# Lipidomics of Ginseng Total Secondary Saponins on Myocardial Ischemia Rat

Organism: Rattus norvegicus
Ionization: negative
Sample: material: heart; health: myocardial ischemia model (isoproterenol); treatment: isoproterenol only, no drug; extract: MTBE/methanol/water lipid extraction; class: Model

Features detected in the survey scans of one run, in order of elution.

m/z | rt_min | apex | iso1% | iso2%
961.861 | 9.22 | 3.6e3 | - | -
967.662 | 9.24 | 5.9e3 | - | -
961.405 | 9.24 | 2.2e3 | 229 | -
889.556 | 9.27 | 4.6e3 | - | -
974.645 | 9.29 | 1.3e4 | 61 | -
684.271 | 9.29 | 3.5e3 | - | -
482.316 | 9.30 | 1.2e4 | - | -
451.786 | 9.30 | 1.1e4 | - | -
990.602 | 9.30 | 1.0e4 | 53 | -
1022.568 | 9.30 | 1.0e4 | - | -
966.658 | 9.30 | 8.4e3 | - | -
1000.661 | 9.30 | 6.6e3 | 66 | -
911.557 | 9.30 | 5.0e3 | - | -
904.521 | 9.30 | 2.0e3 | - | -
536.260 | 9.32 | 6.1e3 | - | -
495.289 | 9.34 | 1.3e4 | - | -
993.541 | 9.34 | 9.1e3 | 49 | -
500.278 | 9.34 | 4.1e3 | - | -
581.240 | 9.34 | 2.4e3 | - | -
655.244 | 9.36 | 6.1e3 | - | -
1008.630 | 9.36 | 5.7e3 | 36 | -
939.640 | 9.36 | 4.4e3 | 54 | -
958.615 | 9.37 | 1.0e4 | 68 | -
871.547 | 9.37 | 4.9e3 | - | -
791.490 | 9.37 | 4.6e3 | - | -
918.491 | 9.37 | 3.5e3 | - | -
988.647 | 9.37 | 3.2e3 | - | -
723.233 | 9.37 | 2.7e3 | - | -
574.313 | 9.39 | 1.1e4 | 36 | -
624.327 | 9.39 | 3.0e3 | - | -
980.597 | 9.39 | 3.0e3 | - | -
805.410 | 9.41 | 4.1e3 | - | -
836.563 | 9.41 | 7.6e2 | - | -
564.331 | 9.45 | 2.6e3 | - | -
566.347 | 9.45 | 2.0e3 | - | -
477.299 | 9.48 | 3.4e3 | - | -
730.408 | 9.50 | 5.4e3 | 54 | -
473.283 | 9.50 | 4.9e3 | - | -
776.413 | 9.50 | 4.4e3 | - | -
793.404 | 9.50 | 3.3e3 | - | -
766.385 | 9.50 | 2.0e3 | - | -
532.303 | 9.52 | 6.1e3 | - | -
736.481 | 9.52 | 2.1e3 | - | -
622.372 | 9.54 | 5.7e3 | 32 | -
620.394 | 9.54 | 3.6e3 | - | -
741.548 | 9.54 | 2.6e3 | - | -
534.318 | 9.56 | 3.9e3 | - | -
494.316 | 9.56 | 2.5e3 | - | -
849.566 | 9.56 | 1.1e3 | - | -
466.331 | 9.57 | 1.1e4 | 27 | -
735.519 | 9.57 | 9.6e3 | - | -
711.501 | 9.57 | 4.4e3 | - | -
739.533 | 9.57 | 2.6e3 | - | -
540.331 | 9.57 | 2.3e3 | - | -
655.474 | 9.59 | 1.2e4 | 38 | -
532.341 | 9.61 | 5.2e3 | - | -
650.365 | 9.61 | 3.6e3 | - | -
828.570 | 9.63 | 1.5e3 | - | -
530.303 | 9.65 | 7.5e3 | - | -
693.548 | 9.67 | 3.5e3 | - | -
825.395 | 9.68 | 5.4e3 | 35 | -
630.301 | 9.68 | 4.7e3 | - | -
698.288 | 9.68 | 2.9e3 | - | -
500.279 | 9.70 | 3.8e3 | - | -
552.331 | 9.70 | 3.4e3 | - | -
806.414 | 9.70 | 1.4e3 | - | -
607.474 | 9.72 | 7.8e3 | - | -
528.310 | 9.72 | 2.0e3 | - | -
623.237 | 9.74 | 4.0e3 | - | -
437.304 | 9.74 | 3.1e3 | - | -
918.495 | 9.76 | 2.7e3 | - | -
603.271 | 9.76 | 1.9e3 | - | -
694.552 | 9.76 | 1.9e3 | - | -
465.299 | 9.78 | 1.2e4 | 27 | -
533.287 | 9.78 | 3.7e3 | - | -
829.559 | 9.78 | 3.3e3 | - | -
524.279 | 9.78 | 2.8e3 | - | -
426.788 | 9.78 | 1.3e3 | - | -
804.541 | 9.79 | 1.4e4 | - | -
787.551 | 9.79 | 1.4e4 | 50 | -
715.471 | 9.79 | 7.3e3 | 40 | -
453.303 | 9.79 | 5.7e3 | - | -
966.663 | 9.79 | 5.2e3 | - | -
689.517 | 9.79 | 4.9e3 | - | -
786.556 | 9.79 | 4.2e3 | - | -
939.644 | 9.79 | 4.1e3 | 52 | -
455.283 | 9.79 | 3.0e3 | - | -
661.276 | 9.81 | 5.6e3 | - | -
855.539 | 9.81 | 2.5e3 | - | -
791.565 | 9.81 | 2.5e3 | - | -
588.331 | 9.81 | 2.4e3 | - | -
566.347 | 9.83 | 2.3e3 | - | -
569.366 | 9.87 | 2.4e3 | - | -
558.357 | 9.87 | 2.2e3 | - | -
524.279 | 9.90 | 2.7e3 | - | -
728.392 | 9.92 | 5.5e3 | - | -
712.440 | 9.94 | 3.3e3 | - | -
740.473 | 9.98 | 1.3e3 | - | -
712.397 | 10.01 | 1.1e4 | 42 | -
758.402 | 10.01 | 3.0e3 | - | -
681.297 | 10.03 | 3.9e3 | - | -
664.382 | 10.03 | 2.7e3 | - | -
576.329 | 10.10 | 1.0e4 | - | -
644.316 | 10.10 | 2.7e3 | - | -
622.409 | 10.14 | 3.8e3 | - | -
548.298 | 10.14 | 2.8e3 | - | -
603.271 | 10.18 | 1.7e3 | - | -
792.409 | 10.19 | 2.7e3 | - | -
854.582 | 10.21 | 1.4e4 | - | -
774.398 | 10.21 | 5.1e3 | - | -
966.664 | 10.21 | 3.8e3 | - | -
918.496 | 10.21 | 2.4e3 | - | -
534.357 | 10.23 | 1.3e4 | 22 | -
602.345 | 10.23 | 2.4e3 | - | -
740.473 | 10.23 | 1.5e3 | - | -
533.293 | 10.25 | 4.0e3 | - | -
775.393 | 10.30 | 1.3e4 | - | -
826.390 | 10.30 | 8.4e3 | - | -
748.374 | 10.30 | 5.9e3 | 47 | -
844.401 | 10.32 | 8.4e3 | 39 | -
766.385 | 10.32 | 6.9e3 | 61 | -
793.404 | 10.32 | 5.6e3 | 47 | -
790.430 | 10.32 | 3.5e3 | 49 | -
730.408 | 10.34 | 1.0e4 | 51 | -
1012.666 | 10.38 | 2.3e3 | - | -
774.434 | 10.39 | 9.3e3 | 42 | 16
728.429 | 10.39 | 4.9e3 | - | -
966.663 | 10.41 | 1.1e4 | 54 | -
563.505 | 10.41 | 9.4e3 | - | -
904.575 | 10.41 | 3.2e3 | - | -
939.643 | 10.43 | 1.0e4 | 69 | 26
480.310 | 10.43 | 9.9e3 | - | -
560.373 | 10.43 | 8.0e3 | - | -
719.564 | 10.43 | 6.2e3 | - | -
950.676 | 10.43 | 3.3e3 | - | -
601.246 | 10.43 | 1.1e3 | - | -
580.363 | 10.45 | 5.6e3 | - | -
527.321 | 10.45 | 5.6e3 | - | -
456.302 | 10.45 | 4.5e3 | - | -
536.342 | 10.47 | 8.7e3 | - | -
791.490 | 10.47 | 4.5e3 | - | -
524.277 | 10.49 | 1.0e4 | - | -
760.382 | 10.54 | 5.0e3 | - | -
812.411 | 10.56 | 1.4e4 | 57 | -
758.439 | 10.58 | 1.2e4 | 53 | 22
744.184 | 10.58 | 7.9e3 | 90 | -
744.772 | 10.58 | 6.7e3 | 68 | -
744.739 | 10.58 | 6.3e3 | 70 | -
744.752 | 10.58 | 6.1e3 | 92 | -
716.392 | 10.58 | 6.1e3 | - | -
744.826 | 10.58 | 6.0e3 | 79 | -
744.719 | 10.58 | 5.8e3 | 76 | -
744.786 | 10.58 | 5.7e3 | 106 | -
744.801 | 10.58 | 5.5e3 | 95 | -
744.833 | 10.58 | 5.5e3 | 97 | -
744.064 | 10.58 | 5.3e3 | 62 | -
744.097 | 10.58 | 4.9e3 | - | -
745.014 | 10.58 | 4.9e3 | 137 | -
743.937 | 10.58 | 4.8e3 | - | -
745.040 | 10.58 | 4.8e3 | 139 | -
992.601 | 10.58 | 4.7e3 | - | -
744.813 | 10.58 | 4.7e3 | 135 | -
744.143 | 10.58 | 4.6e3 | 63 | -
744.873 | 10.58 | 4.6e3 | 92 | -
744.994 | 10.58 | 4.5e3 | 201 | -
743.981 | 10.58 | 4.4e3 | - | -
743.950 | 10.58 | 4.3e3 | - | -
744.008 | 10.58 | 4.1e3 | - | -
745.114 | 10.58 | 3.5e3 | - | -
743.769 | 10.58 | 3.0e3 | 164 | -
743.417 | 10.58 | 3.0e3 | 107 | -
699.437 | 10.58 | 3.0e3 | - | -
743.825 | 10.58 | 2.8e3 | 211 | -
699.372 | 10.58 | 2.7e3 | - | -
743.902 | 10.58 | 2.6e3 | - | -
699.345 | 10.58 | 2.5e3 | - | -
743.916 | 10.58 | 2.2e3 | - | -
921.491 | 10.59 | 1.1e4 | - | -
480.310 | 10.59 | 1.0e4 | - | -
745.529 | 10.59 | 9.9e3 | - | -
828.554 | 10.59 | 9.4e3 | - | -
744.679 | 10.59 | 9.4e3 | 45 | -
744.651 | 10.59 | 8.9e3 | 63 | -
744.646 | 10.59 | 8.7e3 | 73 | -
744.177 | 10.59 | 8.5e3 | 216 | -
744.712 | 10.59 | 8.2e3 | 67 | -
744.672 | 10.59 | 7.4e3 | 69 | -
744.659 | 10.59 | 7.3e3 | 67 | -
744.733 | 10.59 | 7.0e3 | 73 | -
744.705 | 10.59 | 6.8e3 | 71 | -
744.779 | 10.59 | 6.6e3 | 92 | -
744.726 | 10.59 | 6.3e3 | 70 | -
744.806 | 10.59 | 6.2e3 | 102 | -
744.759 | 10.59 | 6.2e3 | 75 | -
744.685 | 10.59 | 6.0e3 | 82 | -
744.117 | 10.59 | 6.0e3 | 147 | -
744.157 | 10.59 | 6.0e3 | 140 | -
745.295 | 10.59 | 5.9e3 | 68 | -
744.965 | 10.59 | 5.8e3 | 163 | -
744.819 | 10.59 | 5.7e3 | 98 | -
